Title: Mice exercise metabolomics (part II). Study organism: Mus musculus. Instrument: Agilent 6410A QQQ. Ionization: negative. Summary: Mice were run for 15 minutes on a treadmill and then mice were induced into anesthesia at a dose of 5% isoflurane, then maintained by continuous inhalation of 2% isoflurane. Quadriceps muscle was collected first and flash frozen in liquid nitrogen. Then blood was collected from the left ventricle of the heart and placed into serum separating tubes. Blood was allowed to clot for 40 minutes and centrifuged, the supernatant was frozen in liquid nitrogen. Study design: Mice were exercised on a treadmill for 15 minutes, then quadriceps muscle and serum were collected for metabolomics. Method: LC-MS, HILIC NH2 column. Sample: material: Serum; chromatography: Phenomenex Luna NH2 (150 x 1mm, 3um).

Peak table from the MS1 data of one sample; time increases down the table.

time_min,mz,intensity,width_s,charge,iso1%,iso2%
20.74,331.920,1.1e3,16,-,-,-
20.74,461.274,7.8e2,16,-,-,-
20.75,335.908,1.5e3,13,-,-,-
20.75,370.873,9.1e2,19,-,-,-
20.75,174.063,6.8e2,24,-,-,-
20.77,257.929,1.6e3,14,-,-,-
20.77,235.187,7.2e2,7,-,-,-
20.79,173.963,1.6e3,17,-,-,-
20.79,259.927,1.3e3,14,-,-,-
20.79,198.961,1.2e3,7,-,-,-
20.79,397.866,8.3e2,16,-,-,-
20.79,395.866,6.9e2,7,-,-,-
20.80,272.887,1.6e3,21,-,-,-
20.80,276.934,9.1e2,20,-,-,-
20.80,193.056,8.3e2,20,-,-,-
20.82,283.269,1.6e3,21,-,-,-
20.84,199.811,1.2e3,14,-,-,-
20.84,285.106,9.6e2,8,-,-,-
20.85,806.995,7.6e2,12,-,-,-
20.85,398.864,6.8e2,60,-,-,-
20.87,214.919,1.6e3,21,-,-,-
20.87,160.847,1.6e3,14,-,-,-
20.87,249.042,1.3e3,21,-,-,-
20.89,505.274,7.3e2,19,-,-,-
20.90,174.961,1.5e3,14,-,-,-
20.90,260.923,9.7e2,15,-,-,-
20.90,212.933,6.6e2,15,-,-,-
20.92,461.279,8.9e2,6,-,-,-
20.92,208.075,8.2e2,41,-,-,-
20.94,155.951,1.1e3,49,-,-,-
20.95,143.112,8.7e2,22,-,-,-
20.97,285.101,9.0e2,32,-,-,-
20.97,395.868,8.4e2,13,-,-,-
20.99,293.893,8.1e2,36,-,-,-
21.00,199.807,1.0e3,32,-,-,-
21.00,134.896,8.4e2,11,-,-,-
21.00,331.923,7.5e2,18,-,-,-
21.00,329.928,7.4e2,37,-,-,-
21.00,177.039,7.0e2,12,-,-,-
21.02,313.912,9.0e2,8,-,-,-
21.02,461.273,7.9e2,28,-,-,-
21.02,329.924,6.8e2,11,-,-,-
21.04,196.906,1.5e3,47,-,-,-
21.04,290.907,9.3e2,32,-,-,-
21.04,352.863,7.9e2,7,-,-,-
21.04,116.966,7.8e2,32,-,-,-
21.07,268.902,1.1e3,11,-,-,-
21.07,325.019,9.9e2,22,-,-,-
21.09,249.038,1.5e3,22,-,-,-
21.09,299.819,8.2e2,5,-,-,-
21.09,59.016,7.9e2,37,-,-,-
21.09,171.140,6.9e2,11,-,-,-
21.10,160.844,1.5e3,21,-,-,-
21.10,370.869,8.4e2,21,-,-,-
21.10,456.836,7.2e2,17,-,-,-
21.12,439.878,8.7e2,101,-,-,-
21.12,306.081,8.3e2,5,-,-,-
21.14,191.022,1.4e3,40,-,-,-
21.15,196.911,1.1e3,9,-,-,-
21.15,285.107,1.1e3,8,-,-,-
21.15,395.871,8.2e2,51,-,-,-
21.17,116.964,8.5e2,34,-,-,-
21.19,160.848,1.5e3,8,-,-,-
21.19,337.906,1.3e3,8,-,-,-
21.19,283.272,1.3e3,8,-,-,-
21.19,248.979,1.1e3,8,-,-,-
21.19,397.864,1.1e3,16,-,-,-
21.19,331.927,9.8e2,8,-,-,-
21.19,372.976,9.3e2,14,-,-,-
21.19,134.901,9.0e2,11,-,-,-
21.19,141.022,6.6e2,5,-,-,-
21.20,272.891,1.4e3,8,-,-,-
21.20,249.044,1.2e3,8,-,-,-
21.20,289.917,1.1e3,9,-,-,-
21.20,199.812,8.8e2,8,-,-,-
21.20,397.870,7.3e2,13,-,-,-
21.22,162.841,1.5e3,23,-,-,-
21.22,274.887,1.0e3,10,-,-,-
21.22,221.846,9.9e2,64,-,-,-
21.22,152.942,7.4e2,6,-,-,-
21.24,306.078,8.7e2,5,-,-,-
21.24,290.911,8.4e2,13,-,-,-
21.25,297.829,1.3e3,10,-,-,-
21.27,487.286,1.8e3,63,-,-,-
21.27,352.860,8.6e2,35,-,-,-
21.27,370.876,7.1e2,14,-,-,-
21.27,339.034,6.9e2,14,-,-,-
21.29,219.848,1.2e3,33,-,-,-
21.29,331.918,7.7e2,20,-,-,-
21.30,274.883,1.2e3,28,-,-,-
21.30,208.072,9.1e2,23,-,-,-
21.30,152.941,7.7e2,27,-,-,-
21.32,272.886,1.5e3,32,-,-,-
21.32,171.139,7.3e2,15,-,-,-
21.34,297.824,1.3e3,16,-,-,-
21.34,329.925,7.7e2,17,-,-,-
21.37,209.938,1.7e3,17,-,-,-
21.37,440.871,1.4e3,8,-,-,-
21.37,398.868,8.8e2,23,-,-,-
21.37,212.931,7.1e2,12,-,-,-
21.39,209.936,2.0e3,16,-,-,-
21.40,276.936,8.1e2,6,-,-,-
21.40,115.080,6.8e2,9,-,-,-
21.40,141.019,6.6e2,25,-,-,-
21.42,325.021,8.7e2,24,-,-,-
21.42,515.289,6.9e2,11,-,-,-
21.42,380.905,6.9e2,16,-,-,-
21.42,505.276,6.8e2,22,-,-,-
21.44,337.902,1.7e3,22,-,-,-
21.44,335.906,1.6e3,47,-,-,-
21.44,160.845,1.6e3,28,-,-,-
21.44,162.843,1.5e3,28,-,-,-
21.44,332.917,1.3e3,33,-,-,-
21.44,259.923,1.2e3,32,-,-,-
21.47,174.958,1.9e3,67,-,-,-
21.47,338.900,1.3e3,95,-,-,-
21.47,198.958,1.2e3,29,-,-,-
21.47,299.822,1.2e3,21,-,-,-
21.47,276.933,8.9e2,15,-,-,-
21.47,370.869,8.7e2,16,-,-,-
21.47,705.989,7.4e2,13,-,-,-
21.49,397.866,1.1e3,26,-,-,-
21.49,290.906,1.0e3,15,-,-,-
21.50,194.911,1.4e3,9,-,-,-
21.50,268.907,8.9e2,22,-,-,-
21.52,260.922,1.2e3,30,-,-,-
21.52,372.977,8.9e2,5,-,-,-
21.52,334.148,8.3e2,34,-,-,-
21.59,209.939,1.7e3,16,-,-,-
21.59,311.913,1.5e3,26,-,-,-
21.59,283.265,1.4e3,13,-,-,-
21.59,414.879,9.1e2,70,-,-,-
21.60,297.826,1.6e3,27,-,-,-
21.60,487.290,1.5e3,10,-,-,-
21.60,195.815,1.4e3,14,-,-,-
21.60,199.810,1.1e3,16,-,-,-
21.62,337.903,1.7e3,16,-,-,-
21.62,194.915,1.3e3,11,-,-,-
21.62,329.930,8.0e2,10,-,-,-
21.64,272.888,1.7e3,14,-,-,-
21.64,444.244,7.1e2,15,-,-,-
21.65,191.026,1.0e3,36,-,-,-
21.67,314.913,1.6e3,12,-,-,-
21.69,489.283,1.0e3,25,-,-,-
21.69,398.867,8.6e2,12,-,-,-
21.70,290.914,8.5e2,11,-,-,-
21.70,193.061,7.2e2,24,-,-,-
21.70,412.829,6.8e2,40,-,-,-
21.72,272.891,1.7e3,10,-,-,-
21.72,313.914,1.3e3,25,-,-,-
21.72,297.831,1.3e3,11,-,-,-
21.72,221.846,8.5e2,14,-,-,-
21.72,116.968,7.0e2,12,-,-,-
21.74,209.069,8.0e2,61,-,-,-
21.75,299.826,1.4e3,24,-,-,-
21.75,397.871,9.9e2,18,-,-,-
21.75,176.053,9.6e2,10,-,-,-
21.75,208.078,8.3e2,9,-,-,-
21.75,477.266,7.3e2,45,-,-,-
21.75,365.897,7.3e2,13,-,-,-
21.77,157.130,1.2e3,12,-,-,-
21.77,274.888,9.7e2,12,-,-,-
21.77,352.865,8.5e2,10,-,-,-
21.77,293.895,7.5e2,30,-,-,-
21.77,350.864,7.5e2,14,-,-,-
21.77,501.276,7.5e2,11,-,-,-
21.77,534.814,6.7e2,21,1,48,-
21.79,294.891,6.6e2,69,-,-,-
21.80,488.288,6.7e2,13,-,-,-
21.82,335.905,1.6e3,19,-,-,-
21.82,193.057,7.1e2,20,-,-,-
21.84,335.909,1.7e3,15,-,-,-
21.84,366.899,1.2e3,9,-,-,-
21.85,196.906,1.4e3,11,-,-,-
21.87,194.909,1.3e3,15,-,-,-
21.87,257.822,1.2e3,17,-,-,-
21.87,372.973,1.1e3,27,-,-,-
21.87,208.074,7.4e2,31,-,-,-
21.89,260.929,9.8e2,11,-,-,-
21.89,397.875,9.1e2,11,-,-,-
21.90,442.872,1.1e3,64,-,-,-
21.90,433.303,7.9e2,11,-,-,-
21.94,325.030,8.9e2,9,-,-,-
21.94,461.275,7.8e2,24,-,-,-
21.94,439.885,6.9e2,13,-,-,-
21.95,314.909,1.8e3,13,-,-,-
21.95,397.867,1.2e3,56,-,-,-
21.97,211.935,9.9e2,39,-,-,-
21.97,370.875,9.5e2,38,-,-,-
21.99,366.890,1.2e3,5,-,-,-
21.99,331.922,8.7e2,42,-,-,-
21.99,433.296,8.5e2,16,-,-,-
21.99,290.914,7.6e2,7,-,-,-
22.00,162.842,1.3e3,13,-,-,-
22.00,221.847,6.8e2,6,-,-,-
22.04,503.277,1.2e3,20,-,-,-
22.04,414.876,1.1e3,10,-,-,-
22.04,489.279,9.4e2,12,-,-,-
22.05,197.811,1.8e3,6,-,-,-
22.05,160.848,1.4e3,15,-,-,-
